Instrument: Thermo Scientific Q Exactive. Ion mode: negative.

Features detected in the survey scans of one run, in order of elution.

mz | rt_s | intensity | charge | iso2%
159.998 | 333 | 9.7e4 | - | -
387.038 | 333 | 4.6e4 | - | -
436.946 | 333 | 3.2e5 | - | -
254.836 | 333 | 1.3e5 | - | -
139.975 | 333 | 6.4e4 | - | -
187.001 | 333 | 6.0e4 | - | -
212.957 | 333 | 5.4e4 | - | -
134.943 | 334 | 2.4e5 | - | -
219.006 | 334 | 1.2e5 | - | -
240.952 | 334 | 9.3e4 | - | -
450.613 | 334 | 7.7e4 | - | -
608.910 | 334 | 7.1e4 | - | -
171.006 | 334 | 6.0e4 | - | -
244.113 | 334 | 5.7e4 | - | -
134.945 | 334 | 5.3e4 | - | -
230.923 | 334 | 4.7e4 | - | -
451.232 | 334 | 3.7e4 | - | -
314.980 | 334 | 2.7e5 | 1 | -
550.878 | 334 | 2.7e5 | - | -
352.735 | 334 | 1.6e5 | - | -
354.924 | 334 | 1.2e5 | - | -
328.900 | 334 | 1.1e5 | - | -
396.979 | 334 | 1.0e5 | - | -
884.761 | 334 | 9.5e4 | - | -
730.875 | 334 | 8.0e4 | - | -
159.066 | 334 | 6.1e4 | - | -
826.854 | 334 | 5.7e4 | - | -
356.941 | 335 | 3.7e5 | - | -
454.918 | 335 | 3.3e5 | 1 | -
630.901 | 335 | 3.1e5 | 1 | 29
452.901 | 335 | 3.0e5 | 1 | 31
352.731 | 335 | 2.3e5 | - | -
648.855 | 335 | 2.3e5 | 1 | 44
842.829 | 335 | 2.1e5 | 1 | 54
784.788 | 335 | 2.0e5 | 1 | 71
588.834 | 335 | 1.8e5 | - | -
299.002 | 335 | 1.7e5 | - | -
97.977 | 335 | 1.7e5 | - | -
239.997 | 335 | 1.1e5 | - | -
490.857 | 335 | 1.1e5 | - | -
490.914 | 335 | 1.1e5 | - | -
650.871 | 335 | 9.7e4 | - | -
436.906 | 335 | 9.6e4 | - | -
940.805 | 335 | 8.4e4 | - | -
494.956 | 335 | 8.3e4 | - | -
980.741 | 335 | 8.3e4 | - | -
355.919 | 335 | 6.8e4 | 1 | -
354.728 | 335 | 5.2e4 | - | -
412.907 | 335 | 5.0e4 | - | -
412.957 | 336 | 2.3e5 | 1 | -
552.894 | 336 | 2.2e5 | - | -
353.156 | 336 | 2.2e5 | - | -
338.929 | 336 | 1.9e5 | - | -
240.992 | 336 | 1.6e5 | - | -
510.933 | 336 | 1.5e5 | - | -
392.880 | 336 | 1.3e5 | - | -
882.763 | 336 | 1.3e5 | - | -
552.875 | 336 | 1.1e5 | - | -
258.964 | 336 | 1.0e5 | - | -
728.878 | 336 | 9.7e4 | - | -
604.864 | 336 | 8.7e4 | - | -
172.985 | 336 | 8.0e4 | - | -
451.228 | 336 | 7.8e4 | - | -
942.803 | 336 | 6.7e4 | - | -
746.832 | 336 | 5.0e4 | - | -
453.896 | 336 | 5.0e4 | - | -
332.953 | 336 | 3.3e4 | - | -
340.927 | 336 | 3.1e4 | - | -
688.809 | 336 | 1.5e5 | - | -
590.832 | 336 | 7.0e4 | - | -
606.863 | 336 | 5.8e4 | - | -
158.970 | 337 | 1.4e5 | - | -
145.968 | 337 | 5.8e4 | - | -
450.617 | 337 | 5.8e4 | - | -
301.000 | 337 | 5.5e4 | - | -
426.877 | 337 | 5.3e4 | - | -
114.980 | 337 | 1.0e5 | - | -
437.949 | 337 | 4.8e4 | - | -
156.971 | 338 | 2.1e5 | - | -
149.061 | 338 | 3.7e4 | - | -
153.018 | 338 | 3.4e4 | - | -
85.999 | 338 | 2.5e5 | - | -
294.903 | 338 | 8.9e4 | - | -
509.958 | 338 | 5.6e4 | - | -
572.859 | 338 | 4.5e4 | - | -
392.937 | 339 | 1.2e5 | - | -
516.950 | 339 | 8.2e4 | - | -
431.228 | 339 | 5.3e4 | - | -
520.351 | 339 | 4.6e4 | - | -
459.260 | 339 | 4.1e4 | - | -
159.965 | 340 | 2.7e5 | - | -
418.974 | 340 | 1.5e5 | - | -
346.260 | 340 | 7.2e4 | - | -
187.097 | 340 | 6.6e4 | - | -
167.071 | 340 | 5.4e4 | - | -
142.051 | 340 | 5.0e4 | - | -
345.192 | 340 | 4.4e4 | - | -
137.996 | 340 | 4.4e4 | - | -
517.301 | 340 | 3.4e4 | - | -
317.160 | 340 | 1.3e5 | - | -
241.108 | 340 | 1.1e5 | - | -
294.960 | 340 | 8.9e4 | - | -
411.982 | 340 | 7.9e4 | - | -
239.059 | 340 | 6.8e4 | - | -
403.264 | 340 | 6.3e4 | - | -
235.181 | 340 | 5.1e4 | - | -
153.056 | 340 | 4.6e4 | - | -
387.202 | 340 | 4.3e4 | - | -
125.097 | 340 | 4.3e4 | - | -
156.067 | 340 | 3.7e4 | - | -
345.155 | 340 | 3.1e4 | - | -
113.061 | 341 | 3.6e5 | - | -
141.071 | 341 | 3.5e5 | - | -
265.075 | 341 | 1.2e5 | - | -
159.053 | 341 | 1.2e5 | - | -
180.957 | 341 | 1.2e5 | - | -
205.989 | 341 | 1.0e5 | - | -
111.045 | 341 | 1.0e5 | - | -
299.150 | 341 | 1.0e5 | - | -
433.244 | 341 | 8.3e4 | - | -
377.218 | 341 | 7.7e4 | - | -
293.176 | 341 | 7.7e4 | - | -
495.280 | 341 | 7.1e4 | - | -
217.108 | 341 | 7.0e4 | - | -
461.275 | 341 | 6.6e4 | - | -
153.092 | 341 | 6.6e4 | - | -
90.019 | 341 | 6.0e4 | - | -
491.286 | 341 | 5.8e4 | - | -
151.051 | 341 | 5.8e4 | - | -
357.192 | 341 | 5.7e4 | - | -
415.234 | 341 | 5.6e4 | - | -
139.076 | 341 | 5.5e4 | - | -
173.082 | 341 | 5.3e4 | - | -
315.145 | 341 | 5.1e4 | - | -
195.102 | 341 | 5.0e4 | - | -
71.013 | 341 | 4.9e4 | - | -
221.155 | 341 | 4.9e4 | - | -
314.005 | 341 | 4.8e4 | - | -
188.056 | 341 | 4.6e4 | - | -
519.316 | 341 | 4.4e4 | - | -
327.181 | 341 | 4.3e4 | - | -
201.124 | 341 | 4.2e4 | - | -
463.255 | 341 | 4.1e4 | - | -
165.067 | 341 | 4.1e4 | - | -
259.155 | 341 | 3.9e4 | - | -
91.050 | 341 | 3.9e4 | - | -
379.233 | 341 | 3.9e4 | - | -
204.968 | 341 | 3.8e4 | - | -
333.192 | 341 | 3.7e4 | - | -
343.176 | 341 | 3.7e4 | - | -
143.035 | 341 | 3.5e4 | - | -
285.182 | 341 | 3.3e4 | - | -
245.139 | 341 | 3.2e4 | - | -
227.202 | 341 | 3.1e4 | - | -
155.072 | 341 | 3.4e5 | - | -
103.957 | 341 | 3.0e5 | - | -
459.326 | 341 | 2.8e5 | 1 | -
99.045 | 341 | 1.9e5 | - | -
97.066 | 341 | 1.8e5 | - | -
363.202 | 341 | 1.7e5 | 1 | -
105.955 | 341 | 1.6e5 | - | -
305.160 | 341 | 1.5e5 | - | -
168.066 | 341 | 1.5e5 | - | -
379.197 | 341 | 1.5e5 | - | -
275.065 | 341 | 1.4e5 | - | -
437.239 | 341 | 1.2e5 | - | -
169.087 | 341 | 1.2e5 | - | -
118.041 | 341 | 1.0e5 | - | -
421.244 | 341 | 1.0e5 | - | -
333.155 | 341 | 1.0e5 | - | -
215.051 | 341 | 9.7e4 | - | -
88.040 | 341 | 9.5e4 | - | -
375.202 | 341 | 9.4e4 | - | -
137.061 | 341 | 9.4e4 | - | -
419.228 | 341 | 9.2e4 | - | -
95.050 | 341 | 9.0e4 | - | -
391.197 | 341 | 8.9e4 | - | -
352.213 | 341 | 8.6e4 | 1 | -
477.270 | 341 | 7.8e4 | - | -
277.129 | 341 | 7.6e4 | - | -
321.155 | 341 | 7.2e4 | - | -
235.973 | 341 | 7.2e4 | - | -
243.124 | 341 | 7.1e4 | - | -
449.239 | 341 | 6.8e4 | - | -
331.176 | 341 | 6.7e4 | - | -
393.213 | 341 | 6.4e4 | - | -
275.150 | 341 | 6.3e4 | - | -
301.165 | 341 | 6.0e4 | - | -
273.134 | 341 | 5.9e4 | - | -
347.171 | 341 | 5.6e4 | - | -
373.186 | 341 | 5.6e4 | - | -
321.192 | 341 | 5.3e4 | - | -
99.009 | 341 | 5.3e4 | - | -
201.077 | 341 | 5.2e4 | - | -
389.218 | 341 | 5.2e4 | - | -
435.260 | 341 | 5.1e4 | - | -
108.046 | 341 | 5.0e4 | - | -
145.087 | 341 | 4.9e4 | - | -
493.265 | 341 | 4.8e4 | - | -
303.181 | 341 | 4.8e4 | - | -
154.062 | 341 | 4.7e4 | - | -
359.207 | 341 | 4.7e4 | - | -
175.061 | 341 | 4.6e4 | - | -
453.234 | 341 | 4.5e4 | - | -
109.030 | 341 | 4.5e4 | - | -
183.005 | 341 | 4.5e4 | - | -
184.098 | 341 | 4.4e4 | - | -
329.160 | 341 | 4.4e4 | - | -
401.218 | 341 | 4.0e4 | - | -
124.040 | 341 | 4.0e4 | - | -
223.028 | 341 | 3.8e4 | - | -
511.275 | 341 | 3.8e4 | - | -
475.254 | 341 | 3.7e4 | - | -
94.030 | 341 | 3.7e4 | - | -
377.181 | 341 | 3.6e4 | - | -
283.155 | 341 | 3.6e4 | - | -
473.275 | 341 | 3.5e4 | - | -
235.121 | 341 | 3.5e4 | - | -
139.051 | 341 | 3.3e4 | - | -
445.244 | 341 | 3.3e4 | - | -
201.113 | 341 | 3.1e4 | - | -
187.108 | 341 | 3.1e4 | - | -
108.013 | 342 | 3.4e5 | - | -
74.024 | 342 | 3.1e5 | - | -
119.054 | 342 | 2.3e5 | - | -
259.118 | 342 | 1.4e5 | - | -
313.104 | 342 | 1.3e5 | - | -
224.165 | 342 | 1.0e5 | - | -
137.024 | 342 | 8.8e4 | - | -
96.970 | 342 | 7.8e4 | - | -
93.035 | 342 | 7.6e4 | - | -
319.176 | 342 | 7.5e4 | - | -
403.233 | 342 | 7.4e4 | - | -
215.092 | 342 | 7.3e4 | - | -
479.286 | 342 | 6.5e4 | - | -
203.092 | 342 | 6.0e4 | - | -
144.077 | 342 | 5.2e4 | - | -
253.086 | 342 | 5.0e4 | - | -
166.051 | 342 | 4.9e4 | - | -
233.103 | 342 | 4.8e4 | - | -
161.081 | 342 | 4.7e4 | - | -
231.087 | 342 | 4.6e4 | - | -
121.066 | 342 | 4.5e4 | - | -
261.134 | 342 | 4.3e4 | - | -
553.322 | 342 | 4.1e4 | - | -
166.014 | 342 | 3.8e4 | - | -
551.307 | 342 | 3.6e4 | - | -
349.187 | 342 | 3.6e4 | - | -
120.987 | 342 | 3.3e4 | - | -
361.223 | 342 | 3.2e4 | - | -
165.055 | 342 | 3.1e4 | - | -
138.020 | 342 | 2.0e5 | - | -
130.061 | 342 | 1.8e5 | - | -
109.041 | 342 | 1.1e5 | - | -
115.076 | 342 | 8.3e4 | - | -
136.040 | 342 | 7.7e4 | - | -
195.077 | 342 | 4.2e4 | - | -
152.035 | 342 | 3.8e4 | - | -
181.917 | 342 | 3.7e4 | - | -
474.883 | 342 | 3.7e4 | - | -
79.957 | 342 | 3.3e4 | - | -
281.108 | 343 | 2.6e5 | - | -
126.056 | 343 | 1.4e5 | - | -
148.906 | 343 | 1.2e5 | - | -
179.918 | 343 | 6.7e4 | - | -
82.030 | 343 | 6.2e4 | - | -
251.097 | 343 | 5.5e4 | - | -
118.092 | 343 | 4.5e4 | - | -
199.134 | 343 | 4.0e4 | - | -
110.025 | 343 | 3.8e4 | - | -
76.012 | 343 | 3.1e4 | - | -
146.908 | 344 | 3.2e5 | - | -
219.002 | 344 | 1.9e5 | - | -
186.103 | 344 | 1.8e5 | - | -
174.992 | 344 | 1.5e5 | - | -
116.935 | 344 | 1.3e5 | - | -
123.056 | 344 | 1.2e5 | - | -
173.956 | 344 | 9.6e4 | - | -
96.960 | 344 | 7.6e4 | - | -
156.001 | 344 | 7.1e4 | - | -
99.047 | 344 | 5.5e4 | - | -
122.061 | 344 | 4.6e4 | - | -
376.906 | 344 | 4.3e4 | - | -
127.897 | 344 | 2.9e5 | - | -
114.936 | 344 | 2.7e5 | - | -
171.958 | 344 | 2.4e5 | - | -
162.940 | 344 | 2.1e5 | - | -
158.939 | 344 | 1.7e5 | - | -
104.021 | 344 | 1.6e5 | - | -
180.923 | 344 | 1.5e5 | - | -
145.050 | 344 | 1.5e5 | - | -
155.874 | 344 | 1.2e5 | - | -
195.051 | 344 | 1.1e5 | - | -
116.929 | 344 | 1.0e5 | - | -
314.946 | 344 | 9.6e4 | - | -
172.958 | 344 | 9.2e4 | - | -
165.038 | 344 | 5.9e4 | - | -
213.015 | 344 | 5.4e4 | - | -
278.929 | 344 | 5.3e4 | - | -
100.004 | 344 | 5.1e4 | - | -
136.862 | 344 | 4.3e4 | - | -
154.947 | 344 | 4.3e4 | - | -
90.028 | 344 | 4.0e4 | - | -
94.981 | 345 | 2.6e5 | - | -
72.009 | 345 | 9.9e4 | - | -
116.035 | 345 | 9.9e4 | - | -
156.912 | 345 | 9.8e4 | - | -
158.910 | 345 | 5.2e4 | - | -
135.971 | 345 | 4.8e4 | - | -
418.974 | 345 | 3.2e5 | - | -
168.066 | 345 | 2.0e5 | - | -
265.075 | 345 | 1.8e5 | - | -
363.202 | 345 | 1.8e5 | - | -
311.168 | 345 | 1.7e5 | - | -
157.087 | 345 | 1.6e5 | - | -
325.184 | 345 | 1.4e5 | - | -
278.986 | 345 | 1.3e5 | - | -
305.160 | 345 | 1.2e5 | - | -
335.171 | 345 | 8.5e4 | - | -
185.076 | 345 | 8.4e4 | - | -
405.213 | 345 | 6.6e4 | - | -
177.092 | 345 | 4.7e4 | - | -
360.989 | 346 | 3.5e5 | - | -
225.994 | 346 | 2.0e5 | - | -
442.992 | 346 | 1.9e5 | - | -
307.997 | 346 | 1.6e5 | - | -
328.984 | 346 | 9.8e4 | - | -
122.024 | 346 | 7.4e4 | - | -
140.991 | 346 | 1.3e5 | - | -
142.966 | 347 | 1.2e5 | - | -
141.286 | 347 | 7.2e4 | - | -
822.004 | 348 | 2.3e5 | - | -
895.017 | 348 | 2.2e5 | - | -
82.003 | 348 | 2.0e5 | - | -
428.022 | 348 | 1.8e5 | - | -
928.032 | 348 | 1.6e5 | - | -
141.178 | 348 | 1.5e5 | - | -
292.003 | 348 | 7.1e4 | - | -
142.073 | 349 | 2.4e5 | - | -
197.043 | 349 | 2.4e5 | - | -
826.015 | 349 | 2.1e5 | - | -
364.979 | 349 | 1.6e5 | - | -
305.082 | 349 | 1.0e5 | - | -
444.984 | 349 | 2.5e5 | - | -
198.975 | 349 | 2.4e5 | - | -
962.549 | 349 | 2.0e5 | 2 | -
226.027 | 349 | 1.7e5 | - | -
627.018 | 349 | 9.9e4 | - | -
728.021 | 349 | 7.4e4 | - | -
632.525 | 350 | 2.9e5 | - | -
619.019 | 350 | 2.6e5 | - | -
140.856 | 350 | 2.4e5 | - | -
128.005 | 350 | 2.0e5 | - | -
701.022 | 350 | 2.0e5 | - | -
282.975 | 350 | 1.9e5 | - | -
551.441 | 350 | 2.7e5 | - | -
633.539 | 350 | 2.5e5 | - | -
691.187 | 350 | 2.2e5 | - | -
526.987 | 350 | 2.0e5 | - | -
140.981 | 350 | 1.5e5 | - | -
577.548 | 350 | 8.6e4 | - | -
85.595 | 350 | 6.7e4 | - | -
973.026 | 351 | 3.1e5 | - | -
203.032 | 351 | 2.4e5 | - | -
891.526 | 351 | 2.1e5 | - | -
714.426 | 351 | 1.8e5 | - | -
715.645 | 351 | 9.0e4 | - | -
125.993 | 352 | 5.6e4 | - | -
880.548 | 353 | 3.2e5 | - | -
718.046 | 353 | 2.7e5 | - | -
798.544 | 353 | 1.9e5 | - | -
897.498 | 353 | 3.2e5 | - | -
768.521 | 353 | 3.1e5 | - | -
551.451 | 353 | 2.9e5 | - | -
810.024 | 353 | 2.1e5 | - | -
633.551 | 353 | 1.8e5 | - | -
388.276 | 353 | 9.8e4 | - | -
657.999 | 354 | 2.7e5 | - | -
932.526 | 354 | 2.6e5 | - | -
493.994 | 354 | 1.8e5 | - | -
387.785 | 354 | 1.6e5 | - | -
727.519 | 354 | 3.1e5 | - | -
850.524 | 354 | 2.2e5 | - | -
222.987 | 354 | 8.3e4 | - | -
223.916 | 354 | 8.1e4 | - | -
774.075 | 354 | 7.2e4 | - | -
124.002 | 355 | 2.6e5 | - | -
197.043 | 355 | 1.4e5 | - | -
604.014 | 355 | 3.0e5 | - | -
97.027 | 355 | 6.6e4 | - | -
809.523 | 356 | 3.2e5 | - | -
225.026 | 356 | 2.7e5 | - | -
140.856 | 356 | 2.3e5 | - | -
209.999 | 356 | 2.0e5 | - | -
447.035 | 356 | 1.8e5 | - | -
675.039 | 357 | 1.9e5 | - | -
141.285 | 357 | 1.1e5 | - | -
305.101 | 357 | 7.3e4 | - | -
686.518 | 358 | 2.8e5 | - | -
645.517 | 358 | 2.2e5 | - | -
